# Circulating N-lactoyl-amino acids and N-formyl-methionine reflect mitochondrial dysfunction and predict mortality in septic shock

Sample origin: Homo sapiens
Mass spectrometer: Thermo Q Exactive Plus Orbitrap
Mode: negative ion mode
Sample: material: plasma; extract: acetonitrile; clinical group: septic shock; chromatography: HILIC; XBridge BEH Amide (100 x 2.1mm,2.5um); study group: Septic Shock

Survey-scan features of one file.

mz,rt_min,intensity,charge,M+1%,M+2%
117.017,6.35,2.1e5,-,-,-
247.094,6.35,1.8e5,-,-,-
293.176,6.35,1.4e5,-,-,-
110.010,6.35,1.1e5,-,-,-
343.125,6.35,1.1e5,-,-,-
253.032,6.35,1.1e5,-,-,-
153.999,6.35,1.1e5,-,-,-
268.086,6.35,1.0e5,-,-,-
112.041,6.35,7.3e4,-,-,-
102.056,6.35,7.2e4,-,-,-
391.002,6.35,6.8e4,-,-,-
84.991,6.35,6.3e4,-,-,-
116.035,6.35,6.2e4,-,-,-
515.016,6.35,5.8e4,-,-,-
343.114,6.35,5.5e4,-,-,-
130.051,6.35,4.5e4,-,-,-
92.044,6.35,4.1e4,-,-,-
110.036,6.35,3.4e4,-,-,-
89.025,6.36,9.7e5,-,-,-
221.067,6.36,4.3e5,-,-,-
101.025,6.36,4.3e5,-,-,-
147.030,6.36,3.6e5,-,-,-
377.086,6.36,3.5e5,-,-,-
376.118,6.36,1.3e5,-,-,-
223.082,6.36,7.2e4,-,-,-
379.083,6.36,6.3e4,-,-,-
126.020,6.36,3.8e4,-,-,-
196.054,6.38,8.0e5,-,-,-
119.035,6.38,7.1e5,-,-,-
496.179,6.38,2.3e5,-,-,-
176.044,6.38,1.1e5,-,-,-
149.045,6.38,9.4e4,-,-,-
487.179,6.38,8.1e4,-,-,-
644.998,6.38,5.5e4,-,-,-
710.969,6.38,5.4e4,-,-,-
391.123,6.38,4.9e4,-,-,-
499.219,6.38,4.3e4,-,-,-
112.937,6.40,1.0e6,-,-,-
100.986,6.40,7.9e5,-,-,-
182.032,6.40,3.2e5,-,-,-
396.115,6.40,2.8e5,-,-,-
155.046,6.40,2.4e5,-,-,-
72.993,6.40,1.4e5,-,-,-
80.012,6.40,1.2e5,-,-,-
132.020,6.40,6.3e4,-,-,-
329.988,6.40,4.4e4,-,-,-
183.014,6.40,4.2e4,-,-,-
194.039,6.40,3.8e4,-,-,-
122.036,6.40,3.6e4,-,-,-
126.905,6.40,3.5e4,-,-,-
204.971,6.42,6.1e5,-,-,-
270.943,6.42,2.2e5,-,-,-
144.976,6.42,1.3e5,-,-,-
188.939,6.42,1.1e5,-,-,-
114.020,6.42,1.0e5,-,-,-
310.935,6.42,1.0e5,-,-,-
162.960,6.42,8.3e4,-,-,-
114.936,6.42,3.8e4,-,-,-
614.986,6.42,3.4e4,-,-,-
122.968,6.42,3.4e4,-,-,-
118.041,6.44,1.5e5,-,-,-
376.907,6.44,5.0e4,-,-,-
134.047,6.44,4.7e4,-,-,-
411.991,6.44,4.4e4,-,-,-
564.874,6.44,3.4e4,-,-,-
646.877,6.44,3.3e4,-,-,-
89.025,6.46,9.2e5,1,5,23
353.149,6.46,7.3e5,-,-,-
185.076,6.46,4.4e5,-,-,-
233.078,6.46,4.2e5,1,8,-
413.171,6.46,3.2e5,-,-,-
105.038,6.46,2.6e5,-,-,-
368.977,6.46,2.6e5,-,-,-
229.094,6.46,2.3e5,-,-,-
352.946,6.46,2.1e5,-,-,-
416.145,6.46,2.1e5,-,-,-
404.105,6.46,2.0e5,1,14,-
508.219,6.46,1.5e5,-,-,-
71.014,6.46,1.5e5,-,-,-
389.126,6.46,1.4e5,-,-,-
516.952,6.46,1.4e5,-,-,-
255.060,6.46,1.4e5,-,-,-
178.072,6.46,1.3e5,-,-,-
171.041,6.46,1.3e5,-,-,-
392.939,6.46,1.1e5,-,-,-
435.153,6.46,1.1e5,-,-,-
352.146,6.46,1.0e5,-,-,-
474.941,6.46,9.9e4,-,-,-
285.990,6.46,9.3e4,-,-,-
335.139,6.46,9.2e4,-,-,-
115.040,6.46,8.8e4,-,-,-
90.019,6.46,8.6e4,-,-,-
255.048,6.46,8.6e4,-,-,-
458.910,6.46,8.2e4,-,-,-
323.099,6.46,8.0e4,-,-,-
74.024,6.46,7.6e4,-,-,-
556.944,6.46,6.5e4,-,-,-
149.055,6.46,6.3e4,-,-,-
123.048,6.46,6.3e4,-,-,-
622.916,6.46,5.5e4,-,-,-
281.088,6.46,5.0e4,-,-,-
141.042,6.46,4.2e4,-,-,-
412.167,6.46,4.2e4,-,-,-
277.042,6.46,4.1e4,-,-,-
497.183,6.46,4.0e4,-,-,-
184.073,6.46,3.8e4,-,-,-
638.948,6.46,3.6e4,-,-,-
101.981,6.46,3.5e4,-,-,-
303.070,6.46,3.4e4,-,-,-
580.906,6.46,3.3e4,-,-,-
172.958,6.48,8.3e5,-,-,-
232.979,6.48,6.8e4,-,-,-
111.020,6.48,6.8e4,-,-,-
540.913,6.48,6.2e4,-,-,-
228.932,6.48,5.4e4,-,-,-
183.016,6.48,3.8e4,-,-,-
302.948,6.48,3.6e4,-,-,-
365.988,6.51,1.2e5,-,-,-
318.020,6.51,1.0e5,-,-,-
343.995,6.53,9.3e5,-,-,-
344.006,6.53,6.3e5,-,-,-
261.073,6.53,4.9e5,-,-,-
166.015,6.53,4.6e5,-,-,-
190.036,6.53,3.8e5,-,-,-
274.105,6.53,3.6e5,-,-,-
191.020,6.53,3.1e5,-,-,-
122.025,6.53,2.8e5,-,-,-
149.009,6.53,2.6e5,-,-,-
454.984,6.53,7.2e4,-,-,-
411.020,6.55,3.5e5,1,30,-
120.938,6.55,2.2e5,-,-,-
236.078,6.55,1.9e5,-,-,-
433.002,6.55,1.4e5,-,-,-
114.933,6.55,1.2e5,-,-,-
240.888,6.55,1.1e5,-,-,-
394.006,6.55,1.1e5,-,-,-
134.916,6.55,1.1e5,-,-,-
180.959,6.55,1.1e5,-,-,-
202.941,6.55,1.0e5,-,-,-
161.948,6.55,8.9e4,-,-,-
260.966,6.55,8.8e4,-,-,-
120.057,6.55,5.2e4,-,-,-
142.051,6.55,3.7e4,-,-,-
106.059,6.55,3.4e4,-,-,-
238.892,6.57,1.1e6,-,-,-
456.808,6.57,8.1e5,-,-,-
96.956,6.57,5.8e5,-,-,-
218.905,6.57,5.4e5,-,-,-
88.988,6.57,5.2e5,-,-,-
576.758,6.57,4.3e5,-,-,-
358.841,6.57,3.9e5,-,-,-
478.790,6.57,3.4e5,-,-,-
97.965,6.57,3.2e5,-,-,-
96.965,6.57,3.1e5,-,-,-
314.877,6.57,3.0e5,-,-,-
96.955,6.57,2.2e5,-,-,-
180.942,6.57,1.8e5,-,-,-
598.740,6.57,1.7e5,-,-,-
632.205,6.57,1.6e5,-,-,-
338.854,6.57,1.5e5,-,-,-
136.953,6.57,1.5e5,-,-,-
232.883,6.57,1.4e5,-,-,-
620.721,6.57,1.1e5,-,-,-
218.914,6.57,8.0e4,-,-,-
143.108,6.57,6.9e4,-,-,-
119.941,6.57,6.0e4,-,-,-
262.869,6.57,5.8e4,-,-,-
92.975,6.57,5.6e4,-,-,-
552.952,6.57,5.4e4,-,-,-
102.038,6.57,5.3e4,-,-,-
143.071,6.57,4.9e4,-,-,-
199.170,6.57,4.7e4,-,-,-
238.093,6.57,4.7e4,-,-,-
254.866,6.57,4.3e4,-,-,-
100.004,6.57,4.3e4,-,-,-
177.129,6.57,3.9e4,-,-,-
123.902,6.57,3.8e4,-,-,-
252.915,6.58,8.2e5,-,-,-
96.964,6.58,7.0e5,-,-,-
260.873,6.58,5.7e5,-,-,-
380.823,6.58,2.5e5,-,-,-
402.805,6.58,2.3e5,-,-,-
176.934,6.58,2.2e5,-,-,-
175.937,6.58,2.1e5,-,-,-
500.772,6.58,1.5e5,-,-,-
522.754,6.58,1.4e5,-,-,-
544.736,6.58,1.3e5,-,-,-
331.839,6.58,1.2e5,-,-,-
140.963,6.58,7.4e4,-,-,-
105.047,6.58,6.0e4,-,-,-
642.705,6.58,5.4e4,-,-,-
156.927,6.58,5.1e4,-,-,-
158.935,6.58,4.5e4,-,-,-
85.030,6.61,6.4e5,-,-,-
342.877,6.61,2.9e5,-,-,-
240.938,6.61,2.7e5,-,-,-
424.880,6.61,8.8e4,-,-,-
143.916,6.61,5.6e4,-,-,-
135.030,6.63,8.3e5,-,-,-
116.929,6.63,7.6e5,-,-,-
94.981,6.63,6.4e5,-,-,-
194.906,6.63,5.3e5,-,-,-
282.948,6.63,4.1e5,-,-,-
107.046,6.63,3.2e5,-,-,-
322.941,6.63,1.9e5,-,-,-
147.041,6.63,1.7e5,-,-,-
306.910,6.63,1.2e5,-,-,-
388.913,6.63,1.0e5,-,-,-
364.951,6.63,9.0e4,-,-,-
117.929,6.63,8.4e4,-,-,-
404.944,6.63,8.1e4,-,-,-
224.906,6.63,6.8e4,-,-,-
264.899,6.63,3.7e4,-,-,-
165.040,6.65,5.1e5,-,-,-
246.981,6.65,4.5e5,-,-,-
333.060,6.65,2.9e5,-,-,-
204.971,6.65,2.8e5,-,-,-
328.985,6.65,2.2e5,-,-,-
263.013,6.65,2.1e5,-,-,-
286.974,6.65,1.9e5,-,-,-
335.047,6.67,8.5e5,-,-,-
373.010,6.67,2.0e5,-,-,-
175.025,6.67,1.9e5,-,-,-
137.036,6.67,1.8e5,-,-,-
92.026,6.67,8.7e4,-,-,-
145.014,6.67,6.5e4,-,-,-
119.035,6.69,7.6e5,-,-,-
73.030,6.69,6.0e5,-,-,-
112.937,6.69,2.1e5,-,-,-
86.025,6.69,2.0e5,-,-,-
913.212,6.71,7.4e5,-,-,-
255.233,6.71,2.2e5,-,-,-
116.072,6.71,1.0e5,-,-,-
189.088,6.71,6.7e4,-,-,-
681.050,6.73,1.0e6,1,24,-
159.114,6.73,9.6e5,-,-,-
88.040,6.73,9.3e5,-,-,-
187.072,6.73,8.4e5,-,-,-
989.106,6.73,6.8e5,-,-,-
292.101,6.73,6.5e5,-,-,-
293.809,6.73,6.2e5,-,-,-
203.104,6.73,6.1e5,-,-,-
288.396,6.73,6.1e5,-,-,-
697.016,6.73,5.8e5,-,-,-
77.298,6.73,5.5e5,-,-,-
168.006,6.73,5.3e5,-,-,-
663.062,6.73,5.1e5,-,-,-
143.082,6.73,4.9e5,-,-,-
233.078,6.73,4.4e5,-,-,-
157.098,6.73,4.4e5,-,-,-
114.056,6.73,3.9e5,-,-,-
244.001,6.73,2.9e5,-,-,-
625.114,6.73,2.6e5,-,-,-
73.023,6.73,2.3e5,-,-,-
125.987,6.73,2.1e5,-,-,-
87.032,6.73,1.8e5,-,-,-
115.076,6.73,1.7e5,-,-,-
101.048,6.73,1.6e5,-,-,-
973.139,6.73,1.6e5,-,-,-
74.025,6.73,1.5e5,-,-,-
100.040,6.73,1.3e5,-,-,-
201.088,6.73,1.3e5,-,-,-
102.064,6.73,1.1e5,-,-,-
171.077,6.73,1.0e5,-,-,-
505.041,6.74,1.0e6,-,-,-
659.570,6.74,8.6e5,-,-,-
82.259,6.74,5.5e5,-,-,-
426.998,6.74,4.7e5,-,-,-
670.060,6.74,4.3e5,-,-,-
73.232,6.74,4.1e5,-,-,-
169.977,6.74,4.1e5,-,-,-
337.021,6.74,3.8e5,-,-,-
215.067,6.74,3.4e5,-,-,-
311.020,6.74,2.9e5,-,-,-
348.999,6.74,1.7e5,-,-,-
183.992,6.74,1.5e5,-,-,-
165.510,6.74,1.3e5,-,-,-
369.061,6.76,3.6e5,-,-,-
366.986,6.76,2.9e5,-,-,-
83.025,6.78,8.0e5,-,-,-
237.007,6.80,2.8e5,-,-,-
391.009,6.80,2.0e5,-,-,-
112.937,6.80,1.3e5,-,-,-
141.011,6.80,1.2e5,-,-,-
129.092,6.80,6.4e4,-,-,-
957.175,6.80,6.0e4,-,-,-
120.057,6.80,4.0e4,-,-,-
205.035,6.82,9.9e5,1,8,-
101.061,6.82,9.8e5,-,-,-
209.030,6.82,3.9e5,-,-,-
353.073,6.82,2.0e5,-,-,-
149.009,6.82,1.2e5,-,-,-
127.001,6.82,1.1e5,-,-,-
411.033,6.82,1.0e5,-,-,-
141.011,6.82,9.2e4,-,-,-
283.265,6.82,7.1e4,-,-,-
188.057,6.82,6.9e4,-,-,-
704.036,6.82,4.8e4,-,-,-
227.087,6.82,4.6e4,-,-,-
125.024,6.82,4.0e4,-,-,-
239.077,6.82,3.3e4,-,-,-
133.015,6.84,1.0e6,-,-,-
143.021,6.84,1.3e5,-,-,-
307.079,6.84,1.1e5,-,-,-
627.139,6.84,1.1e5,1,32,-
126.017,6.84,9.4e4,-,-,-
335.036,6.84,8.6e4,-,-,-
336.051,6.84,6.5e4,-,-,-
266.089,6.84,5.4e4,-,-,-
162.049,6.84,4.5e4,-,-,-
396.158,6.84,3.8e4,-,-,-
695.049,6.84,3.6e4,-,-,-
305.063,6.86,3.9e5,-,-,-
665.086,6.86,2.3e5,1,22,-
236.024,6.86,9.5e4,-,-,-
141.013,6.86,8.9e4,-,-,-
223.082,6.86,6.6e4,-,-,-
538.014,6.86,6.3e4,-,-,-
431.142,6.86,6.3e4,-,-,-
248.023,6.86,5.3e4,-,-,-
706.042,6.86,4.8e4,-,-,-
240.007,6.86,4.2e4,-,-,-
358.033,6.86,4.2e4,-,-,-
92.975,6.86,4.0e4,-,-,-
175.025,6.86,3.9e4,-,-,-
141.025,6.86,3.5e4,-,-,-
433.015,6.88,4.6e5,1,14,-
190.036,6.88,3.3e5,-,-,-
146.046,6.88,2.6e5,-,-,-
248.973,6.88,1.6e5,-,-,-
687.068,6.88,1.5e5,1,23,-
191.010,6.88,1.4e5,-,-,-
272.072,6.88,1.2e5,-,-,-
725.014,6.88,1.2e5,1,27,-
515.018,6.88,1.1e5,-,-,-
709.049,6.88,9.1e4,-,-,-
519.040,6.88,7.5e4,-,-,-
530.031,6.88,6.9e4,-,-,-
649.121,6.88,6.7e4,-,-,-
731.031,6.88,5.8e4,-,-,-
235.046,6.88,5.6e4,-,-,-
541.023,6.88,5.3e4,-,-,-
401.070,6.88,5.1e4,-,-,-
671.103,6.88,4.1e4,-,-,-
698.059,6.88,4.1e4,-,-,-
470.962,6.88,4.0e4,-,-,-
102.056,6.88,3.9e4,-,-,-
158.994,6.88,3.9e4,-,-,-
979.157,6.88,3.8e4,-,-,-
173.009,6.90,6.9e5,1,8,-
449.153,6.90,4.6e5,1,19,-
261.073,6.90,3.8e5,1,8,-
346.000,6.90,2.2e5,-,-,-
85.030,6.90,2.0e5,-,-,-
105.038,6.90,1.2e5,-,-,-
351.022,6.90,5.1e4,-,-,-
538.980,6.90,4.8e4,-,-,-
163.025,6.90,3.7e4,-,-,-
392.132,6.92,1.4e5,-,-,-
294.994,6.92,1.1e5,-,-,-
145.014,6.92,4.1e4,-,-,-
147.030,6.94,4.9e5,1,8,-
115.004,6.94,1.2e5,-,-,-
250.987,6.94,4.0e4,-,-,-
247.057,6.96,7.8e4,-,-,-
103.004,6.96,4.9e4,-,-,-
143.035,6.96,4.3e4,-,-,-
555.011,6.96,3.5e4,-,-,-
342.000,6.98,7.4e5,1,10,-
357.030,6.98,2.9e5,-,-,-
100.986,6.98,2.6e5,-,-,-
299.025,6.98,8.5e4,-,-,-
473.008,6.98,6.4e4,-,-,-
521.036,6.98,5.0e4,-,-,-
300.005,6.98,3.8e4,-,-,-
296.038,7.00,4.3e5,1,9,7
203.068,7.00,2.6e5,1,9,-
146.046,7.00,1.9e5,-,-,-
439.033,7.00,1.4e5,1,15,-
197.055,7.00,6.0e4,-,-,-
143.916,7.02,1.1e5,-,-,-
373.003,7.02,6.4e4,-,-,-
448.990,7.02,6.1e4,-,-,-
191.056,7.02,4.2e4,-,-,-
83.025,7.04,6.9e5,-,-,-
165.041,7.04,4.0e5,-,-,-
118.942,7.04,1.3e5,-,-,-
253.033,7.04,1.1e5,-,-,-
134.018,7.04,6.1e4,-,-,-
177.041,7.04,5.4e4,-,-,-
352.946,7.04,5.0e4,-,-,-
149.045,7.04,5.0e4,-,-,-
273.891,7.04,3.5e4,-,-,-
174.041,7.07,9.0e4,-,-,-
282.949,7.07,5.3e4,-,-,-
185.076,7.07,5.3e4,-,-,-
307.152,7.07,4.6e4,-,-,-
191.108,7.07,4.1e4,-,-,-
410.988,7.09,5.8e4,-,-,-
300.991,7.09,5.6e4,-,-,-
